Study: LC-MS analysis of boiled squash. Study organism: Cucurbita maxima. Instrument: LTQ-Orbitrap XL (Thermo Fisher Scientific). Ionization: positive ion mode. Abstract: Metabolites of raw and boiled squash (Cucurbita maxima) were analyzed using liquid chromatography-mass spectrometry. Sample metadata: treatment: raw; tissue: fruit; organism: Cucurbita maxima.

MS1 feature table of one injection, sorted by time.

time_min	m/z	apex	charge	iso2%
13.21	276.113	3.0e5	-	-
13.21	529.207	2.6e5	1	6
13.21	524.222	1.8e5	2	-
13.21	398.162	1.7e5	2	-
13.21	406.148	1.7e5	-	-
13.21	532.208	1.6e5	2	-
13.21	343.196	1.5e5	-	-
13.21	166.554	1.5e5	-	-
13.21	174.541	1.4e5	2	-
13.21	199.096	1.4e5	-	-
13.21	549.213	8.2e4	-	-
13.21	558.160	7.8e4	-	-
13.21	312.165	7.6e4	-	-
13.23	460.202	1.1e5	1	-
13.26	221.092	4.9e5	1	-
13.26	203.081	1.2e5	-	-
13.29	311.127	2.8e5	1	-
13.29	151.096	1.1e5	-	-
13.29	181.064	7.8e4	-	-
13.32	162.058	2.1e5	-	-
13.32	196.154	1.0e5	-	-
13.35	538.127	5.2e5	1	7
13.35	328.160	3.2e5	1	-
13.35	293.123	1.9e5	1	-
13.38	314.144	4.0e5	1	2
13.38	358.171	2.0e5	1	-
13.38	297.118	8.6e4	-	-
13.38	446.177	8.6e4	1	-
13.41	174.055	2.5e5	1	-
13.41	473.180	8.0e4	1	-
13.44	248.076	9.0e4	-	-
13.44	580.206	7.5e4	-	-
13.46	541.281	2.0e5	-	-
13.49	540.612	5.3e5	-	-
13.49	322.128	1.1e5	-	-
13.49	149.081	7.4e4	-	-
13.52	364.160	4.7e5	1	-
13.52	206.102	3.3e5	1	-
13.52	298.149	1.0e5	-	-
13.52	369.115	7.5e4	1	-
13.55	355.160	4.2e5	1	-
13.55	309.118	3.3e5	1	15
13.55	402.197	2.0e5	1	-
13.55	212.092	1.4e5	1	-
13.55	377.142	1.0e5	1	-
13.55	423.126	1.0e5	1	-
13.55	188.092	9.6e4	-	-
13.55	129.055	8.5e4	-	-
13.55	726.339	7.4e4	-	-
13.58	407.152	2.3e5	1	-
13.61	430.228	1.3e5	1	-
13.61	828.313	7.4e4	1	-
13.64	267.144	1.4e5	1	-
13.67	429.187	2.2e5	1	-
13.67	220.118	1.0e5	-	-
13.70	107.049	3.5e5	-	-
13.70	127.039	3.2e5	-	-
13.70	219.086	2.7e5	1	-
13.70	219.134	1.4e5	1	-
13.70	174.076	9.7e4	-	-
13.70	282.155	9.1e4	-	-
13.70	254.123	8.4e4	-	-
13.73	930.288	2.3e5	1	14
13.73	1038.479	2.1e5	2	-
13.73	223.118	2.0e5	1	-
13.73	479.116	1.7e5	1	-
13.73	240.144	1.5e5	1	-
13.73	252.109	1.3e5	-	-
13.73	502.192	1.0e5	1	-
13.73	495.090	1.0e5	1	-
13.73	913.261	9.7e4	1	-
13.73	1065.408	8.1e4	1	24
13.76	206.102	2.0e5	-	-
13.76	563.176	1.8e5	1	-
13.76	760.266	9.7e4	1	-
13.85	213.091	1.0e5	-	-
13.85	590.244	9.8e4	-	-
13.85	325.068	9.1e4	1	-
13.85	306.086	7.3e4	-	-
13.87	367.211	7.7e4	-	-
13.87	183.547	7.7e4	-	-
13.90	153.041	2.0e5	-	-
13.90	269.088	1.2e5	-	-
13.90	146.081	9.3e4	-	-
13.93	235.185	1.0e5	-	-
13.93	906.388	7.0e4	1	-
13.99	540.946	4.3e5	-	-
13.99	551.351	1.1e5	2	-
13.99	295.102	9.9e4	-	-
14.02	271.075	2.5e5	1	-
14.02	385.170	2.0e5	1	-
14.02	140.034	1.8e5	-	-
14.02	363.126	1.3e5	1	17
14.02	402.197	8.7e4	-	-
14.02	340.150	7.2e4	1	-
14.05	171.149	6.0e5	-	-
14.05	696.292	6.7e4	-	-
14.08	173.076	3.6e5	2	-
14.08	345.144	1.6e5	1	-
14.11	150.073	1.8e5	2	-
14.11	235.175	8.6e4	-	-
14.11	267.144	7.4e4	-	-
14.11	541.615	7.0e4	-	-
14.14	235.175	9.3e4	-	-
14.17	261.090	1.5e5	1	-
14.17	247.129	1.1e5	-	-
14.19	443.159	5.9e5	1	4
14.19	102.091	1.3e5	-	-
14.22	472.181	1.6e5	1	-
14.22	665.255	9.8e4	1	-
14.22	361.160	7.1e4	-	-
14.25	377.123	5.7e5	1	-
14.25	413.144	5.0e5	1	-
14.25	416.212	3.5e5	1	-
14.25	825.281	2.8e5	1	-
14.25	828.350	2.3e5	1	-
14.25	435.126	1.9e5	1	-
14.25	1016.484	1.5e5	2	-
14.25	842.308	1.5e5	1	-
14.25	309.118	1.4e5	1	28
14.25	421.168	1.1e5	1	-
14.25	451.100	8.7e4	1	-
14.25	458.202	8.3e4	-	-
14.25	444.244	7.7e4	-	-
14.25	1021.418	6.7e4	1	-
14.28	207.050	1.3e5	1	-
14.28	224.076	1.0e5	-	-
14.30	560.183	5.6e5	1	-
14.30	298.149	6.7e4	-	-
14.30	382.171	6.7e4	-	-
14.33	259.129	1.1e5	-	-
14.33	202.107	8.4e4	-	-
14.37	235.175	8.0e4	-	-
14.40	426.162	2.2e5	1	-
14.40	235.186	1.4e5	-	-
14.40	344.137	1.1e5	-	-
14.40	378.042	7.1e4	-	-
14.42	476.176	4.4e5	1	-
14.48	295.102	5.1e5	1	-
14.48	400.217	3.7e5	1	-
14.48	377.142	3.3e5	1	-
14.48	726.339	3.2e5	-	-
14.48	261.090	3.1e5	1	-
14.48	393.115	2.2e5	1	-
14.48	731.295	2.0e5	1	-
14.48	355.160	1.6e5	1	-
14.48	190.107	1.4e5	1	-
14.48	223.118	1.4e5	-	-
14.48	259.081	1.4e5	-	-
14.48	987.492	1.3e5	2	-
14.48	250.128	8.7e4	-	-
14.48	963.434	7.7e4	1	-
14.48	197.057	7.7e4	-	-
14.48	520.239	7.1e4	1	-
14.48	414.197	6.6e4	-	-
14.50	245.065	9.7e4	1	-
14.50	181.073	8.4e4	-	-
14.50	227.055	6.9e4	-	-
14.50	209.044	6.7e4	-	-
14.53	436.217	4.6e5	1	-
14.53	534.239	3.2e5	1	-
14.53	726.282	2.1e5	1	-
14.53	622.213	1.9e5	1	-
14.53	210.072	1.4e5	-	-
14.53	210.079	1.4e5	-	-
14.53	279.101	1.0e5	-	-
14.53	454.134	8.2e4	-	-
14.56	192.065	4.0e5	1	-
14.56	164.071	3.7e5	1	-
14.56	419.145	3.2e5	1	-
14.56	419.191	2.0e5	1	-
14.56	221.117	1.4e5	1	-
14.56	557.198	9.1e4	1	-
14.56	441.173	8.7e4	-	-
14.56	239.128	7.8e4	-	-
14.56	330.118	6.7e4	-	-
14.56	430.134	6.7e4	-	-
14.61	286.074	3.6e5	1	-
14.61	206.102	7.7e4	-	-
14.64	166.086	6.2e5	-	-
14.64	121.086	2.3e5	-	-
14.64	370.172	2.0e5	-	-
14.64	250.093	8.7e4	-	-
14.64	382.171	7.6e4	-	-
14.64	243.181	6.6e4	-	-
14.67	402.197	2.0e5	1	-
14.67	399.186	9.8e4	-	-
14.70	1118.723	1.2e5	1	23
14.70	397.170	1.1e5	-	-
14.70	235.176	1.0e5	-	-
14.70	436.181	9.3e4	1	-
14.70	272.095	9.0e4	-	-
14.70	254.125	8.8e4	-	-
14.70	297.108	8.5e4	-	-
14.72	328.139	1.6e5	1	-
14.72	1146.754	1.2e5	1	29
14.78	215.103	9.9e4	-	-
14.81	120.081	5.9e5	-	-
14.81	492.184	2.0e5	-	-
14.81	200.092	6.7e4	-	-
14.83	415.171	2.5e5	1	-
14.83	442.192	2.4e5	1	-
14.83	413.202	1.9e5	-	-
14.83	167.074	7.6e4	-	-
14.86	447.147	3.6e5	1	-
14.86	463.121	1.7e5	1	-
14.86	494.205	1.3e5	-	-
14.86	474.160	9.5e4	-	-
14.86	403.102	8.9e4	-	-
14.86	578.281	8.2e4	-	-
14.86	421.113	8.1e4	-	-
14.88	590.244	6.1e5	1	-
14.88	372.186	2.8e5	1	-
14.88	167.084	2.7e5	1	-
14.88	417.126	2.0e5	1	-
14.88	492.190	1.5e5	-	-
14.88	166.073	1.5e5	-	-
14.88	456.143	7.5e4	-	-
14.91	622.213	5.2e5	1	-
14.91	166.095	2.8e5	1	-
14.91	166.076	2.6e5	1	-
14.91	166.104	1.4e5	-	-
14.91	166.071	1.2e5	-	-
14.91	166.064	1.1e5	-	-
14.91	166.070	1.1e5	-	-
14.91	166.054	1.1e5	-	-
14.91	166.108	1.1e5	-	-
14.91	166.056	8.7e4	-	-
14.91	120.083	8.0e4	-	-
14.91	166.180	7.9e4	-	-
14.91	166.049	7.5e4	-	-
14.91	120.085	7.1e4	-	-
14.91	490.228	6.8e4	-	-
14.91	166.120	6.7e4	-	-
14.94	149.060	6.0e5	1	-
14.94	220.118	4.3e5	1	-
14.94	331.165	2.0e5	-	-
14.94	131.049	1.9e5	-	-
14.94	1266.775	9.7e4	1	25
14.94	1000.997	9.5e4	2	-
14.94	556.363	8.7e4	1	-
14.94	148.076	8.0e4	-	-
14.94	355.150	7.7e4	-	-
14.94	928.413	7.2e4	-	-
14.94	608.234	7.0e4	1	-
14.96	166.093	3.8e5	1	-
14.96	420.126	3.7e5	1	-
14.96	261.087	3.2e5	1	-
14.96	482.202	2.6e5	1	-
14.96	560.183	2.6e5	1	-
14.96	166.098	2.3e5	-	-
14.96	166.116	2.1e5	-	-
14.96	166.055	1.9e5	-	-
14.96	785.316	1.6e5	-	-
14.96	990.445	9.8e4	1	-
14.99	460.181	2.1e5	1	-
14.99	432.223	1.3e5	1	-
14.99	214.053	6.5e4	-	-
15.04	384.187	4.1e5	1	-
15.04	312.129	1.1e5	-	-
15.04	337.139	8.4e4	-	-
15.04	190.107	7.9e4	-	-
15.07	486.215	1.6e5	1	-
15.07	262.092	1.4e5	1	-
15.10	286.074	3.6e5	1	-
15.10	240.180	2.4e5	1	-
15.10	311.124	2.3e5	-	-
15.10	195.123	2.0e5	1	-
15.10	235.175	1.1e5	-	-
15.10	227.139	8.3e4	-	-
15.12	391.139	2.8e5	1	-
15.12	231.097	1.9e5	1	-
15.12	409.149	1.7e5	1	-
15.12	444.186	1.5e5	1	-
15.12	327.122	7.8e4	-	-
15.12	605.303	7.2e4	1	-
15.15	307.092	5.7e5	1	-
15.15	209.092	4.1e5	1	-
15.15	469.145	2.4e5	1	-
15.15	272.095	1.5e5	-	-
15.15	486.172	1.3e5	1	-
15.15	219.080	8.3e4	-	-
15.18	368.098	2.4e5	1	-
15.18	189.123	8.0e4	-	-
15.18	298.149	7.1e4	-	-
15.21	355.150	2.4e5	-	-
15.21	312.130	1.0e5	-	-
15.21	416.137	7.4e4	-	-
15.23	365.196	1.6e5	1	-
15.26	254.160	2.1e5	1	-
15.26	399.186	1.2e5	1	-
15.26	456.143	1.1e5	-	-
15.26	209.102	7.1e4	-	-
15.29	227.103	4.1e5	1	-
15.29	412.146	2.0e5	1	-
15.29	361.110	1.7e5	1	-
15.29	356.155	1.3e5	1	-
15.29	339.128	1.3e5	1	-
15.32	130.050	3.2e5	-	-
15.32	321.081	2.1e5	1	-
15.32	339.155	1.9e5	1	-
15.32	321.118	1.3e5	1	-
15.32	338.108	1.2e5	-	-
15.32	303.107	6.9e4	-	-
15.34	221.092	4.7e5	1	-
15.34	583.288	3.9e5	-	-
15.34	583.037	3.0e5	2	-
15.34	546.211	1.1e5	1	-
15.34	583.789	8.9e4	-	-
15.37	310.149	1.7e5	1	-
15.37	315.105	1.2e5	1	-
15.37	293.123	1.1e5	-	-
15.37	328.160	9.0e4	-	-
15.40	326.087	2.1e5	1	-
15.40	414.197	1.4e5	-	-
15.40	220.123	8.5e4	1	-
15.40	403.146	7.6e4	-	-
15.42	258.074	1.9e5	1	-
15.42	265.176	1.0e5	1	-
15.42	261.144	1.0e5	-	-
15.42	309.118	9.7e4	-	-
15.42	158.036	9.4e4	-	-
15.42	247.129	9.1e4	-	-
15.42	349.160	8.1e4	-	-
15.42	469.131	7.7e4	1	-
15.45	409.149	8.2e4	1	-
15.51	171.149	6.1e5	-	-
15.51	235.174	1.0e5	-	-
15.56	396.151	2.9e5	1	-
15.56	277.118	2.1e5	1	-
15.56	316.085	1.0e5	-	-
15.56	265.118	6.6e4	-	-
15.62	318.155	2.2e5	1	-
15.62	331.151	7.0e4	-	-
15.64	360.132	2.6e5	1	-
15.64	307.102	1.5e5	1	-
15.64	370.171	1.2e5	-	-
15.64	284.170	8.2e4	-	-
15.67	132.102	3.4e5	-	-
15.67	267.144	1.5e5	1	-
15.67	456.143	1.3e5	1	25
15.70	189.123	1.5e5	-	-
15.70	710.308	9.6e4	1	-
15.70	281.159	9.6e4	1	-
15.70	693.281	8.4e4	-	-
15.70	235.187	7.1e4	-	-
15.70	247.129	6.8e4	-	-
15.73	568.166	1.5e5	1	-
15.73	424.254	1.5e5	1	-
15.73	399.186	1.4e5	1	-
15.73	209.154	1.2e5	-	-
15.73	585.192	9.3e4	1	-
15.73	119.107	7.5e4	-	-
15.73	160.097	7.2e4	-	-
15.73	389.217	6.9e4	-	-
15.73	550.155	6.6e4	1	-
15.79	144.066	7.8e4	-	-
15.84	674.259	2.1e5	1	-
15.84	224.092	1.0e5	-	-
15.87	410.165	2.9e5	1	-
15.87	386.202	2.2e5	1	-
15.93	332.134	3.5e5	1	-
15.93	353.134	2.4e5	1	-
15.93	158.081	7.2e4	-	-
15.96	247.129	2.9e5	-	-
15.96	456.143	1.4e5	1	-
15.99	261.144	1.6e5	-	-
15.99	494.187	6.6e4	-	-
16.02	384.186	6.0e5	1	-
16.02	359.112	2.6e5	1	-
16.02	118.086	6.9e4	-	-
16.05	458.159	1.5e5	1	-
16.05	389.142	7.5e4	-	-
16.08	146.118	4.7e5	1	-
16.11	234.097	1.3e5	-	-
16.14	1146.754	1.3e5	-	-
16.14	548.255	1.3e5	1	-
16.17	158.003	2.3e5	-	-
16.17	212.600	1.1e5	-	-
16.23	247.129	2.7e5	1	-
16.23	353.134	1.7e5	1	-
16.23	235.184	1.5e5	1	-
16.23	235.174	9.7e4	-	-
16.23	378.042	7.7e4	-	-
16.29	441.139	6.1e5	1	-
16.29	458.166	5.7e5	1	-
16.29	582.239	1.6e5	1	-
16.29	405.118	7.4e4	-	-
16.29	463.121	6.8e4	-	-
16.32	373.127	1.0e5	-	-
16.32	150.058	8.0e4	-	-
16.34	284.207	2.7e5	1	-
16.34	239.149	1.5e5	1	-
16.34	392.148	1.0e5	-	-
16.37	420.223	3.7e5	1	-
16.37	223.133	2.6e5	1	-
16.37	385.185	2.1e5	1	-
16.37	403.196	2.0e5	1	-
16.37	442.157	1.1e5	-	-
16.37	425.178	9.5e4	-	-
